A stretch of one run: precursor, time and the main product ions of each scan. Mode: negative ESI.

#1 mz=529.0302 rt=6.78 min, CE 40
peaks = [(80.9157, 0.68), (124.9668, 1.00), (126.9635, 0.10), (165.9936, 0.58), (167.9907, 0.07), (290.9886, 0.07), (297.0005, 0.06), (300.9621, 0.06), (361.8326, 0.08), (428.9893, 0.08), (448.9981, 0.09), (469.0043, 0.11), (489.0114, 0.08), (509.0144, 0.15)]

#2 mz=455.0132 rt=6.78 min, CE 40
peaks = [(112.9849, 0.61), (114.9896, 0.26), (215.1817, 0.85), (215.2082, 0.64), (290.9906, 0.50), (300.9763, 0.27), (326.9931, 0.45), (331.0026, 0.23), (346.9981, 0.24), (354.9893, 0.56), (374.9872, 0.75), (394.9909, 0.70), (414.9873, 0.97), (434.9985, 1.00)]

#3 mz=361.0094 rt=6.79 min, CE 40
peaks = [(89.0233, 0.22), (157.0108, 0.19), (214.0516, 0.48), (221.1576, 0.14), (247.2066, 0.32), (252.9882, 0.27), (254.9898, 0.18), (272.9998, 0.12), (280.9890, 0.22), (290.9913, 0.14), (300.9937, 0.33), (320.9973, 0.39), (340.9937, 0.56), (361.0061, 1.00)]

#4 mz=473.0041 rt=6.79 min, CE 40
peaks = [(216.2627, 0.75), (276.9946, 0.21), (300.9900, 0.26), (326.9908, 0.17), (328.9890, 0.23), (348.9916, 0.15), (364.9908, 0.26), (373.0011, 0.22), (385.0001, 0.12), (392.9885, 0.29), (412.9962, 0.39), (433.0005, 0.43), (453.0000, 0.51), (473.0107, 1.00)]

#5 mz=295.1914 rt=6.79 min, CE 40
peaks = [(130.9827, 0.18), (158.9776, 0.33), (178.9920, 0.07), (226.9688, 0.06), (226.9960, 0.07), (227.1644, 0.15), (228.9890, 0.09), (249.1472, 0.10), (251.2017, 0.33), (254.9899, 0.08), (266.9862, 0.14), (274.9987, 0.10), (277.1813, 0.10), (295.1918, 1.00)]

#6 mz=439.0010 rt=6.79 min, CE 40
peaks = [(68.9951, 0.09), (217.2695, 0.55), (264.9906, 0.09), (271.0009, 0.10), (302.9921, 0.23), (330.9898, 0.13), (338.9946, 0.27), (350.9915, 0.18), (354.9837, 0.09), (359.0004, 0.39), (378.9952, 0.45), (399.0034, 0.50), (418.9908, 0.52), (439.0055, 1.00)]

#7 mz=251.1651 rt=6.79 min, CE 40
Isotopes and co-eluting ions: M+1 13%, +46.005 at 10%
peaks = [(112.9846, 0.13), (114.9890, 0.10), (116.9947, 0.05), (182.9868, 0.06), (190.9924, 0.08), (195.1383, 0.06), (202.9923, 0.10), (211.0004, 0.09), (222.9990, 0.05), (223.1706, 0.14), (230.9868, 0.08), (231.0088, 0.14), (233.1541, 0.12), (251.1655, 1.00)]

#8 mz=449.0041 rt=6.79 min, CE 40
peaks = [(174.9572, 0.11), (240.9916, 0.12), (264.9932, 0.12), (281.0076, 0.11), (302.9912, 0.18), (313.2427, 0.11), (321.0007, 0.13), (340.9915, 0.21), (348.9986, 0.19), (368.9932, 0.27), (388.9958, 0.37), (408.9896, 0.41), (429.0042, 0.52), (449.0106, 1.00)]

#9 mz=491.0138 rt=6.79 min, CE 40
peaks = [(78.9584, 0.15), (213.8900, 0.22), (213.9269, 0.60), (213.9971, 0.14), (228.9922, 0.14), (301.0071, 0.20), (314.9894, 0.16), (366.9846, 0.20), (390.9967, 0.33), (410.9973, 0.17), (430.9988, 0.28), (450.9930, 0.44), (470.9991, 0.57), (491.0120, 1.00)]

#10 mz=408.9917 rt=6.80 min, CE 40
peaks = [(215.2037, 0.23), (215.2292, 0.99), (252.9932, 0.35), (272.9994, 0.19), (288.9941, 0.22), (290.9916, 0.30), (300.9962, 0.78), (302.9915, 0.39), (321.0000, 0.31), (328.9967, 0.30), (340.9909, 0.42), (349.0009, 0.48), (368.9898, 0.69), (388.9957, 1.00)]

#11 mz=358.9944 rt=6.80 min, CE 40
peaks = [(92.9955, 0.07), (112.9856, 0.08), (214.9783, 0.22), (215.0043, 0.09), (240.9919, 0.07), (250.9965, 0.09), (252.9897, 0.12), (271.0038, 0.08), (290.9850, 0.38), (292.9888, 0.07), (298.9998, 0.10), (318.9871, 0.44), (338.9949, 0.47), (358.9919, 1.00)]

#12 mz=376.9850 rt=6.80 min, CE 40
peaks = [(80.9640, 0.42), (104.9525, 0.18), (240.9902, 0.15), (245.1163, 0.24), (247.2072, 0.21), (273.1479, 0.62), (290.9851, 0.20), (291.1958, 0.23), (295.2281, 0.29), (309.2076, 1.00), (316.9930, 0.18), (331.1895, 0.34), (336.9994, 0.20), (356.9887, 0.28)]

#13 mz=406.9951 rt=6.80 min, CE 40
peaks = [(215.0198, 0.47), (215.0468, 0.68), (240.9909, 0.20), (252.9929, 0.28), (280.9877, 0.16), (290.9912, 0.40), (298.9962, 0.19), (300.9843, 0.24), (318.9879, 0.30), (326.9941, 0.62), (338.9928, 0.29), (346.9892, 0.73), (366.9939, 0.86), (387.0004, 1.00)]

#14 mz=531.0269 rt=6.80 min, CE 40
peaks = [(59.0132, 0.93), (102.9486, 0.57), (112.9856, 0.45), (146.9387, 0.72), (190.9293, 0.52), (288.2950, 0.37), (290.9896, 0.36), (300.9931, 1.00), (326.9893, 0.38), (340.9930, 0.35), (451.0066, 0.63), (471.0021, 0.57), (490.9998, 0.53), (511.0095, 0.80)]

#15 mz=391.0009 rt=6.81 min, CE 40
peaks = [(175.0140, 0.36), (219.8090, 0.17), (248.1037, 0.21), (264.9926, 0.13), (266.9897, 0.11), (300.9983, 0.11), (302.9913, 0.39), (304.9881, 0.15), (305.1781, 0.12), (330.9881, 0.34), (350.9947, 0.43), (371.0010, 0.37), (372.2273, 0.20), (390.9998, 1.00)]

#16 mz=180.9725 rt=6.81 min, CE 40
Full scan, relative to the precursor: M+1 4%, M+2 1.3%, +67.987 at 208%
peaks = [(89.0234, 0.04), (101.0232, 0.04), (112.9846, 1.00), (166.0264, 0.03)]

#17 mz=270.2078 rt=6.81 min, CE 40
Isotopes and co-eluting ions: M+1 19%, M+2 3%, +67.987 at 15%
peaks = [(67.9247, 0.01), (209.1699, 0.01), (209.1907, 0.25), (226.2185, 0.01), (229.9951, 0.01), (250.0030, 0.02), (252.1982, 0.04), (253.1813, 0.22), (270.2077, 1.00)]

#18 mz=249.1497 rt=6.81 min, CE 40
peaks = [(112.9844, 1.00), (180.9724, 0.04), (228.9884, 0.04), (249.1485, 0.06)]

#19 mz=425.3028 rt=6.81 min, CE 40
peaks = [(247.2095, 0.24), (278.9875, 0.14), (288.9935, 0.15), (290.9910, 0.15), (301.0052, 0.16), (304.9853, 0.13), (318.9843, 0.15), (324.9890, 0.27), (344.9987, 0.19), (357.2704, 0.13), (361.2863, 1.00), (364.9939, 0.54), (384.9901, 0.41), (404.9988, 0.52)]

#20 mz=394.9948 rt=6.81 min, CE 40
peaks = [(102.9477, 0.56), (146.9378, 0.58), (190.9280, 0.73), (240.9926, 0.18), (306.9865, 0.16), (314.9928, 0.41), (326.9921, 0.17), (327.2192, 0.24), (328.9898, 0.16), (334.9900, 0.32), (354.9923, 0.40), (375.0004, 0.53), (377.2856, 0.17), (394.9949, 1.00)]

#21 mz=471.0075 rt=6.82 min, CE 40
peaks = [(92.9951, 0.16), (266.9890, 0.13), (300.9928, 0.31), (314.9877, 0.14), (326.9903, 0.11), (350.9924, 0.20), (362.9906, 0.13), (364.9915, 0.14), (370.9901, 0.16), (390.9960, 0.33), (410.9984, 0.33), (431.0043, 0.33), (451.0009, 0.35), (471.0092, 1.00)]

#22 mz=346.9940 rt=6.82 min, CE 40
peaks = [(190.9937, 0.06), (214.2540, 0.26), (238.9940, 0.06), (240.9898, 0.20), (259.0019, 0.07), (266.9892, 0.05), (278.9847, 0.22), (280.9858, 0.06), (287.0003, 0.09), (298.9973, 0.08), (300.9879, 0.10), (306.9865, 0.47), (326.9926, 0.45), (346.9918, 1.00)]

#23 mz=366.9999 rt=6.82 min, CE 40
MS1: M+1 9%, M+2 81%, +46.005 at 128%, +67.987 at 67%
peaks = [(214.7994, 0.46), (238.9948, 0.09), (240.9890, 0.19), (259.0018, 0.09), (276.9912, 0.07), (278.9907, 0.18), (286.9966, 0.10), (290.9892, 0.08), (300.9962, 0.15), (306.9877, 0.34), (318.9842, 0.09), (326.9943, 0.46), (346.9916, 0.54), (366.9946, 1.00)]

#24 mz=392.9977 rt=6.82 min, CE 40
peaks = [(143.1085, 0.15), (213.9552, 0.18), (213.9808, 0.58), (264.9884, 0.28), (266.9864, 0.23), (292.9892, 0.16), (300.9805, 0.20), (302.9917, 0.13), (306.9861, 0.13), (312.9887, 0.29), (332.9961, 0.44), (352.9932, 0.47), (372.9947, 0.48), (392.9972, 1.00)]

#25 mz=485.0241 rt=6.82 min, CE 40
peaks = [(112.9852, 0.37), (213.9055, 0.22), (213.9430, 0.87), (213.9834, 0.78), (240.9902, 0.22), (300.9813, 0.35), (349.2006, 0.32), (364.9914, 0.30), (376.9897, 0.31), (380.9980, 0.22), (404.9897, 0.33), (424.9931, 0.44), (445.0140, 0.56), (464.9937, 1.00)]

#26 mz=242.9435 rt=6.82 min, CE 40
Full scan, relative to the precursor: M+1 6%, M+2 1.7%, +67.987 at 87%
peaks = [(118.9653, 0.14), (146.9604, 0.75), (160.9763, 0.03), (174.9556, 1.00), (214.2714, 0.04), (225.1497, 0.04)]

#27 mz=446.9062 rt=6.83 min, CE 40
peaks = [(112.9856, 0.03), (118.9666, 0.05), (146.9603, 0.46), (174.9555, 1.00), (216.9267, 0.06), (242.9436, 0.49), (310.9313, 0.08), (338.9918, 0.03), (340.9900, 0.03), (366.9896, 0.03), (386.9947, 0.04), (406.9957, 0.05), (426.9886, 0.06)]

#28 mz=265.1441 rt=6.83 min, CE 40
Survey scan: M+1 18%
peaks = [(79.9568, 0.04), (96.9590, 0.46), (112.9855, 0.04), (128.9957, 0.03), (176.9969, 0.03), (178.9920, 0.12), (197.0039, 0.03), (197.1565, 0.05), (215.2630, 0.07), (216.9890, 0.25), (221.1543, 0.63), (224.9991, 0.05), (244.9826, 0.23), (265.1460, 1.00)]

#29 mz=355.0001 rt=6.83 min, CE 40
peaks = [(216.9922, 0.13), (228.9892, 0.27), (243.1413, 0.14), (244.9878, 0.12), (247.0030, 0.15), (264.9936, 0.16), (266.9853, 0.39), (274.9990, 0.15), (287.0934, 0.12), (287.1313, 0.59), (287.2236, 0.22), (294.9861, 0.29), (314.9931, 1.00), (334.9988, 0.52)]

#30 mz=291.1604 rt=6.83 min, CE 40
peaks = [(112.9846, 0.08), (202.9922, 0.09), (204.9889, 0.14), (205.1625, 0.06), (215.2374, 0.12), (219.1750, 0.11), (223.0000, 0.07), (235.1697, 0.11), (240.9887, 0.09), (250.9934, 0.13), (263.1650, 0.64), (270.9831, 0.08), (271.0091, 0.10), (291.1647, 1.00)]

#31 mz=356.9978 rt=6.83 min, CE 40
peaks = [(92.9952, 0.14), (116.9957, 0.13), (202.9945, 0.13), (240.9891, 0.26), (266.9865, 0.26), (268.9836, 0.26), (276.9938, 0.25), (288.9951, 0.24), (290.9860, 0.33), (292.9874, 0.17), (296.9961, 0.31), (316.9917, 0.61), (336.9981, 0.68), (356.9952, 1.00)]

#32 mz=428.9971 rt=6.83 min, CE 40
peaks = [(89.0241, 0.18), (157.0126, 0.20), (215.0057, 0.47), (252.9919, 0.11), (290.9909, 0.15), (300.9963, 0.32), (302.9908, 0.15), (320.9958, 0.13), (340.9904, 0.26), (348.9977, 0.18), (368.9885, 0.42), (388.9972, 0.37), (408.9926, 0.44), (429.0031, 1.00)]

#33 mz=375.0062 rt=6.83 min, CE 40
peaks = [(102.9557, 1.00), (112.9845, 0.28), (238.9349, 0.17), (240.9885, 0.23), (268.9889, 0.15), (295.0008, 0.16), (300.9896, 0.17), (306.9866, 0.21), (307.1968, 0.20), (314.9919, 0.61), (326.9916, 0.20), (329.1731, 0.41), (334.9946, 0.43), (354.9912, 0.71)]

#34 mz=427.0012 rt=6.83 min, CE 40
peaks = [(112.9849, 0.35), (222.9641, 0.18), (290.9915, 0.24), (318.9901, 0.17), (326.9939, 0.20), (338.9920, 0.19), (340.9891, 0.17), (346.9978, 0.20), (359.0016, 0.17), (362.2953, 0.20), (366.9948, 0.39), (387.0007, 0.44), (406.9997, 0.40), (427.0019, 1.00)]

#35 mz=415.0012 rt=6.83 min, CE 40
peaks = [(240.9928, 0.14), (278.9870, 0.10), (288.9933, 0.10), (290.9893, 0.09), (300.9875, 0.17), (314.9941, 0.15), (326.9915, 0.18), (328.9889, 0.12), (334.9962, 0.16), (347.0008, 0.14), (354.9927, 0.22), (374.9974, 0.43), (394.9950, 0.37), (415.0023, 1.00)]

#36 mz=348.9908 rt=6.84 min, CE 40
peaks = [(92.9952, 0.12), (146.9868, 0.43), (162.0688, 0.12), (168.9902, 0.14), (180.9911, 0.26), (240.9882, 0.29), (242.9868, 0.41), (252.9913, 0.13), (268.9886, 0.19), (288.9952, 0.58), (300.9979, 0.38), (308.9971, 0.47), (313.2398, 0.39), (328.9923, 1.00)]

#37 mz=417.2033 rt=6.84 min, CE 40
peaks = [(102.9558, 1.00), (217.1617, 0.46), (240.9928, 0.22), (288.9881, 0.30), (290.9860, 0.57), (309.0013, 0.21), (313.2388, 0.86), (328.9900, 0.29), (336.9974, 0.31), (349.2054, 0.52), (356.9883, 0.68), (371.1971, 0.92), (376.9948, 0.79), (397.0014, 0.88)]

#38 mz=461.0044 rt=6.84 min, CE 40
peaks = [(214.1626, 0.10), (214.1870, 1.00), (240.9912, 0.10), (300.9950, 0.29), (302.9896, 0.10), (314.9867, 0.14), (352.9890, 0.11), (354.9917, 0.09), (360.9944, 0.12), (380.9847, 0.20), (400.9964, 0.32), (421.0007, 0.31), (440.9997, 0.36), (461.0076, 0.89)]

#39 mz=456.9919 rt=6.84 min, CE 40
peaks = [(174.9573, 0.32), (290.9917, 0.43), (301.0053, 0.45), (309.0011, 0.22), (326.9901, 0.21), (328.9903, 0.23), (330.9881, 0.23), (336.9944, 0.26), (356.9957, 0.51), (376.9951, 0.77), (388.9882, 0.30), (396.9924, 0.76), (416.9988, 1.00), (437.0082, 0.84)]

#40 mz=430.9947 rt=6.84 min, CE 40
peaks = [(130.9836, 0.17), (135.0317, 0.19), (158.9777, 0.44), (214.0878, 1.00), (226.9684, 0.23), (300.9860, 0.31), (302.9893, 0.16), (314.9930, 0.18), (330.9881, 0.25), (340.9884, 0.13), (350.9938, 0.45), (370.9890, 0.33), (390.9951, 0.61), (411.0016, 0.50)]

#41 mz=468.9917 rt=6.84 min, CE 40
peaks = [(112.9859, 0.30), (214.0419, 0.17), (214.0797, 0.56), (214.1142, 0.13), (264.9930, 0.18), (300.9979, 0.28), (302.9922, 0.14), (348.9973, 0.14), (378.9894, 0.14), (388.9954, 0.36), (409.0042, 0.32), (428.9860, 0.40), (449.0100, 0.43), (468.9972, 1.00)]

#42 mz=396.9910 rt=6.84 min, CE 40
peaks = [(90.9331, 0.17), (192.9299, 0.17), (240.9919, 0.22), (288.9892, 0.35), (290.9851, 0.74), (301.0009, 0.28), (309.0005, 0.22), (316.9913, 0.20), (326.9909, 0.18), (328.9890, 0.39), (329.2380, 0.22), (336.9895, 0.39), (356.9870, 1.00), (376.9941, 0.80)]

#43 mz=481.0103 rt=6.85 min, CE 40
peaks = [(213.7603, 1.00), (255.2351, 0.12), (288.9949, 0.06), (296.9994, 0.06), (300.9854, 0.23), (314.9900, 0.08), (350.9897, 0.09), (356.9796, 0.05), (380.9845, 0.07), (400.9880, 0.08), (421.0074, 0.19), (440.9879, 0.28), (461.0087, 0.29)]

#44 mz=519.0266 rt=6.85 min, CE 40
peaks = [(110.9754, 0.43), (112.9850, 0.17), (152.9960, 0.13), (213.7713, 1.00), (213.7974, 0.89), (300.9725, 0.26), (301.0124, 0.20), (314.9851, 0.15), (334.9974, 0.14), (398.9903, 0.15), (438.9975, 0.19), (458.9963, 0.22), (479.0070, 0.17), (499.0104, 0.36)]

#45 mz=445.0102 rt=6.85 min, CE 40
peaks = [(104.9527, 0.36), (110.9756, 0.16), (112.9845, 0.35), (240.9340, 0.15), (288.9929, 0.14), (290.9918, 0.22), (301.0033, 0.46), (318.9851, 0.17), (364.9919, 0.34), (377.1971, 0.14), (384.9874, 0.34), (404.9956, 0.42), (425.0036, 0.54), (445.0103, 1.00)]

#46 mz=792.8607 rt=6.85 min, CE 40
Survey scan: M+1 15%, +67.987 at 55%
peaks = [(126.8481, 0.08), (132.9902, 0.10), (213.8759, 0.38), (213.9019, 1.00), (300.9735, 0.21), (301.0141, 0.11), (595.4454, 0.09)]

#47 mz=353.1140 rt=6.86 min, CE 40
peaks = [(78.9579, 1.00), (120.9622, 0.06), (148.9561, 0.12), (161.0237, 0.17), (191.0709, 0.13), (213.8497, 0.20), (216.9890, 0.08), (264.9884, 0.10), (266.9861, 0.22), (285.1264, 0.55), (285.2115, 0.06), (292.9897, 0.06), (312.9972, 0.10), (332.9878, 0.21)]

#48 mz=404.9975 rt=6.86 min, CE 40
peaks = [(240.9906, 0.10), (276.9922, 0.15), (278.9856, 0.29), (296.9984, 0.09), (300.9869, 0.20), (304.9874, 0.10), (314.9936, 0.10), (316.9897, 0.20), (324.9891, 0.25), (344.9919, 0.25), (364.9934, 0.60), (376.9916, 0.10), (384.9951, 0.48), (404.9970, 1.00)]

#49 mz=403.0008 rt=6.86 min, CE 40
peaks = [(262.9951, 0.06), (264.9906, 0.06), (266.9864, 0.21), (274.9953, 0.06), (300.9925, 0.16), (314.9919, 0.31), (316.9877, 0.13), (322.9995, 0.14), (334.9969, 0.06), (335.2247, 0.10), (342.9883, 0.27), (362.9954, 0.28), (382.9935, 0.33), (402.9965, 1.00)]

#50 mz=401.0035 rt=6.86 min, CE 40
peaks = [(112.9855, 0.19), (215.1623, 0.44), (215.1886, 0.12), (264.9892, 0.22), (266.9889, 0.12), (292.9882, 0.11), (300.9955, 0.35), (314.9919, 0.14), (320.9962, 0.24), (340.9917, 0.57), (352.9897, 0.15), (360.9889, 0.35), (380.9949, 0.35), (400.9992, 1.00)]

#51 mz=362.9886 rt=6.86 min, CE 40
peaks = [(114.9884, 0.18), (130.9822, 0.43), (158.9778, 1.00), (215.1440, 0.15), (215.1811, 0.15), (226.9659, 0.43), (248.2101, 0.21), (283.0041, 0.14), (295.1968, 0.14), (302.9920, 0.51), (314.9911, 0.19), (317.1776, 0.15), (322.9918, 0.52), (342.9911, 0.46)]

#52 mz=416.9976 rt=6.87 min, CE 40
peaks = [(102.9557, 0.64), (217.7849, 0.33), (240.9917, 0.14), (288.9929, 0.20), (290.9853, 0.32), (313.2384, 0.55), (328.9905, 0.19), (336.9896, 0.29), (349.2105, 0.23), (356.9880, 0.51), (371.1967, 0.69), (376.9943, 0.60), (397.0010, 0.54), (417.0006, 1.00)]

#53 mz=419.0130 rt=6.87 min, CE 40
peaks = [(104.9531, 0.47), (290.9905, 0.40), (301.0028, 0.37), (302.9897, 0.35), (309.9872, 0.22), (310.9970, 0.20), (313.2432, 0.36), (318.9853, 0.24), (338.9942, 0.70), (351.2205, 0.35), (358.9906, 0.73), (373.1991, 0.35), (378.9924, 1.00), (398.9899, 0.90)]

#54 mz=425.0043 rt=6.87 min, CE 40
peaks = [(216.8772, 0.45), (276.9912, 0.11), (278.9899, 0.11), (289.1468, 0.16), (290.9901, 0.17), (296.9978, 0.11), (300.9895, 0.14), (324.9987, 0.18), (344.9957, 0.16), (361.2925, 0.23), (364.9938, 0.47), (384.9893, 0.44), (404.9954, 0.41), (425.0048, 1.00)]

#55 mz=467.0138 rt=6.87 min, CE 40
peaks = [(213.9429, 0.52), (213.9690, 1.00), (290.9887, 0.17), (300.9729, 0.18), (301.0126, 0.16), (338.9888, 0.19), (340.9868, 0.19), (358.9983, 0.16), (366.9868, 0.15), (386.9900, 0.19), (406.9964, 0.37), (426.9985, 0.42), (446.9989, 0.38), (467.0088, 0.94)]

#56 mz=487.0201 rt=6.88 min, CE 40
peaks = [(112.9859, 0.08), (214.0877, 1.00), (266.9889, 0.07), (300.9766, 0.19), (302.9904, 0.12), (322.9990, 0.09), (338.9889, 0.09), (351.1183, 0.08), (378.9918, 0.07), (386.9940, 0.13), (406.9910, 0.17), (426.9978, 0.21), (447.0052, 0.25), (467.0092, 0.26)]

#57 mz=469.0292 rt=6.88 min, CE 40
peaks = [(112.9858, 0.49), (214.8565, 0.69), (214.8827, 1.00), (216.9927, 0.21), (264.9909, 0.28), (301.0000, 0.50), (314.9884, 0.25), (340.9965, 0.22), (348.9937, 0.28), (368.9872, 0.21), (388.9944, 0.51), (408.9979, 0.61), (428.9995, 0.67), (449.0049, 0.80)]

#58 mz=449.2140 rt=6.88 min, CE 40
peaks = [(112.9846, 0.89), (174.9573, 0.16), (213.7479, 0.98), (252.9910, 0.14), (300.9951, 0.47), (302.9905, 0.21), (313.2387, 1.00), (340.9889, 0.21), (348.9952, 0.16), (368.9948, 0.34), (381.2259, 0.95), (388.9940, 0.57), (408.9913, 0.56), (429.0031, 0.59)]

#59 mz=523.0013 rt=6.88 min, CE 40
peaks = [(92.9958, 0.09), (112.9859, 0.32), (114.9904, 0.11), (213.8469, 1.00), (213.8732, 0.50), (301.0015, 0.33), (382.9907, 0.09), (402.9895, 0.11), (423.0028, 0.10), (463.0016, 0.15), (483.0042, 0.14), (487.0596, 0.11), (503.0011, 0.28), (522.9966, 0.49)]

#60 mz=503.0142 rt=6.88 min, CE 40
peaks = [(57.0335, 0.49), (59.0129, 0.43), (101.0237, 0.43), (174.9580, 0.36), (187.0052, 0.30), (300.9675, 0.64), (301.0099, 0.89), (326.9944, 0.34), (382.9914, 0.48), (402.9955, 0.46), (423.0046, 0.50), (442.9819, 0.70), (463.0013, 0.65), (483.0072, 1.00)]

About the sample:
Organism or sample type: Triticum aestivum
Acquired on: Thermo Q Exactive HF-X Orbitrap
Preparation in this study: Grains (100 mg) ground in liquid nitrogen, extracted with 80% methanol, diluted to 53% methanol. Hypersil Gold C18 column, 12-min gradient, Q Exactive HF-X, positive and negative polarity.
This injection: material: grain; strain: Zhoumai 22; extract: 80% methanol; method: negative polarity, C18; sample source: wheat grains
Dataset: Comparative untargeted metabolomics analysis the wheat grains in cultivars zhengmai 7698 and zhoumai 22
